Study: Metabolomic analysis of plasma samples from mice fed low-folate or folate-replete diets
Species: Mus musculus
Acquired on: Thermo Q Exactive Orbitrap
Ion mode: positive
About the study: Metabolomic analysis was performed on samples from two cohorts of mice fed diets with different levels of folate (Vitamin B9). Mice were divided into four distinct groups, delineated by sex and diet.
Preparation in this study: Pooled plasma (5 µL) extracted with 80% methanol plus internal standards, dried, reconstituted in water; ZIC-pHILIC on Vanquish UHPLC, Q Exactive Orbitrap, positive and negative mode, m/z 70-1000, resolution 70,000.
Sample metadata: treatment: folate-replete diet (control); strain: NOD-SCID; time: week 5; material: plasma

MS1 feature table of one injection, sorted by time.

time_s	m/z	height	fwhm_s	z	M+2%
982	215.094	1.4e5	146	-	-
982	311.945	1.3e5	179	-	-
984	165.088	8.7e4	142	-	-
984	249.185	7.3e4	16	-	-
985	135.107	1.4e5	35	-	-
985	213.146	6.5e4	12	-	-
985	178.123	6.3e4	22	-	-
986	173.137	9.0e4	63	-	-
986	212.128	7.7e4	19	-	-
986	145.986	6.1e4	11	-	-
987	175.090	6.9e4	34	-	-
987	167.034	6.6e4	7	-	-
989	212.085	2.7e5	94	-	-
989	261.121	1.4e5	134	-	-
989	331.002	7.1e4	24	-	-
990	352.921	1.2e5	183	-	-
990	150.121	7.6e4	16	-	-
990	151.112	7.3e4	8	-	-
991	212.014	1.2e5	106	-	-
991	212.109	1.1e5	50	-	-
991	378.900	8.3e4	44	-	-
991	901.901	6.6e4	10	-	-
992	212.106	2.8e5	136	-	-
992	135.107	1.5e5	48	-	-
992	142.086	9.9e4	151	-	-
992	297.960	9.6e4	17	-	-
992	318.938	8.4e4	133	-	-
992	257.968	7.1e4	17	-	-
992	126.055	6.3e4	17	-	-
993	104.071	4.2e5	149	-	-
993	214.099	3.0e5	160	-	-
993	194.118	2.6e5	133	-	-
993	123.055	1.2e5	201	-	-
993	151.097	6.6e4	17	-	-
995	235.913	1.1e5	126	-	-
995	195.123	9.0e4	96	-	-
995	115.075	8.6e4	27	-	-
995	125.107	8.5e4	99	-	-
995	277.199	7.8e4	34	-	-
997	230.140	2.9e5	323	-	-
997	139.018	9.1e4	48	-	-
999	150.121	9.6e4	15	-	-
999	274.910	7.5e4	6	-	-
1001	166.098	1.9e5	189	-	-
1002	452.880	1.2e5	144	-	-
1002	163.075	7.5e4	23	-	-
1003	135.097	1.2e5	39	-	-
1003	209.069	8.2e4	71	-	-
1003	158.118	7.3e4	36	-	-
1004	194.085	3.4e5	142	-	-
1004	126.103	2.1e5	143	-	-
1004	135.096	1.6e5	39	-	-
1004	149.060	1.1e5	213	-	-
1004	119.090	9.3e4	19	-	-
1004	123.964	8.6e4	108	-	-
1004	142.948	6.5e4	8	-	-
1004	97.040	6.2e4	11	-	-
1005	274.932	1.5e5	133	-	-
1005	74.060	1.1e5	176	-	-
1005	80.049	7.8e4	19	-	-
1007	382.876	1.5e5	200	-	-
1007	212.109	1.3e5	48	-	-
1008	351.937	1.5e5	108	-	-
1008	447.347	7.9e4	8	-	-
1009	322.910	1.1e5	189	-	-
1009	208.155	1.1e5	161	-	-
1010	434.334	8.2e4	22	-	-
1010	197.017	7.3e4	24	-	-
1010	137.096	6.1e4	12	-	-
1012	207.124	7.8e4	42	-	-
1012	91.075	6.8e4	17	-	-
1013	113.071	9.8e4	128	-	-
1013	406.202	7.9e4	22	-	-
1014	375.937	1.3e5	154	-	-
1014	126.055	7.0e4	12	-	-
1015	674.231	7.7e4	40	-	-
1016	161.096	7.2e4	12	-	-
1016	96.957	6.7e4	15	-	-
1018	217.107	1.1e5	218	-	-
1018	136.076	9.2e4	61	-	-
1018	257.968	6.6e4	12	-	-
1018	110.071	6.5e4	10	-	-
1018	393.290	6.4e4	10	-	-
1019	233.968	1.0e5	145	-	-
1019	447.346	7.7e4	7	-	-
1019	145.986	6.0e4	10	-	-
1020	378.901	8.3e4	31	-	-
1022	213.094	1.9e5	59	-	-
1022	278.903	1.2e5	173	-	-
1024	146.980	5.3e5	328	-	-
1024	212.103	2.1e5	28	-	-
1024	120.024	6.2e4	7	-	-
1025	445.165	2.6e5	76	-	-
1026	233.915	1.1e5	124	-	-
1027	173.154	2.6e5	514	-	-
1027	212.177	1.2e5	104	-	-
1027	212.081	1.0e5	24	-	-
1027	126.055	8.7e4	31	-	-
1030	251.000	7.4e4	39	-	-
1030	190.050	6.4e4	11	-	-
